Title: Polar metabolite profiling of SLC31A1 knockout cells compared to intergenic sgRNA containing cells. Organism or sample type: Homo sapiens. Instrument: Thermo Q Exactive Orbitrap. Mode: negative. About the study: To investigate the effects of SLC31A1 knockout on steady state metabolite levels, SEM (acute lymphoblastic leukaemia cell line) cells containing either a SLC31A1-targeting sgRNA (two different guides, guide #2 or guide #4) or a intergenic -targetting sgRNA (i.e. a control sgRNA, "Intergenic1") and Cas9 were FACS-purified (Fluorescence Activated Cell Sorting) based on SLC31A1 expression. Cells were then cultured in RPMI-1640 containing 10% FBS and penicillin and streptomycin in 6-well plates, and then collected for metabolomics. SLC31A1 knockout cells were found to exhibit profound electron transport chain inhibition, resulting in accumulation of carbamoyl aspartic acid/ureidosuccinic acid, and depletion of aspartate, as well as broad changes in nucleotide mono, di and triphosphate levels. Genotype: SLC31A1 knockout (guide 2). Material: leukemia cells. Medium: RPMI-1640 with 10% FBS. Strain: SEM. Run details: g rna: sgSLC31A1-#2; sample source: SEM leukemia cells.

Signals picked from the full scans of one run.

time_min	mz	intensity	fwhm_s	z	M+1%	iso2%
10.12	790.942	2.2e5	29	-	-	-
10.12	259.009	1.8e5	12	-	-	-
10.12	401.991	1.4e5	7	-	-	-
10.12	346.056	1.3e5	16	-	-	-
10.12	274.980	1.0e5	7	-	-	-
10.12	336.072	1.0e5	9	-	-	-
10.12	440.030	9.0e4	14	-	-	-
10.14	261.062	4.7e5	22	-	-	-
10.14	319.031	3.4e5	12	-	-	-
10.14	407.083	2.9e5	25	-	-	-
10.14	259.057	2.0e5	13	-	-	-
10.14	379.033	1.4e5	10	-	-	-
10.14	408.981	1.3e5	114	-	-	-
10.16	125.024	5.8e5	12	-	-	-
10.16	391.088	4.9e5	36	-	-	-
10.16	398.019	4.5e5	15	1	24	-
10.16	108.003	4.5e5	5	-	-	-
10.16	364.069	3.8e5	14	-	-	-
10.16	307.031	2.4e5	13	-	-	-
10.16	271.046	1.4e5	81	-	-	-
10.16	170.997	1.4e5	9	-	-	-
10.16	327.036	1.4e5	60	-	-	-
10.16	291.084	1.2e5	9	-	-	-
10.16	203.056	1.2e5	12	-	-	-
10.16	358.052	1.1e5	12	-	-	-
10.16	87.045	9.0e4	24	-	-	-
10.18	337.106	2.9e5	9	-	-	-
10.18	281.030	1.9e5	14	-	-	-
10.18	198.002	1.6e5	112	-	-	-
10.18	338.090	1.4e5	10	-	-	-
10.18	157.051	1.2e5	27	-	-	-
10.18	315.036	1.1e5	30	-	-	-
10.18	222.034	9.9e4	9	-	-	-
10.18	283.046	9.8e4	51	-	-	-
10.20	198.060	3.6e5	14	-	-	-
10.20	394.986	1.3e5	35	-	-	-
10.20	248.077	1.0e5	8	-	-	-
10.20	232.046	1.0e5	9	-	-	-
10.20	111.045	1.0e5	27	-	-	-
10.20	791.946	9.9e4	20	1	71	-
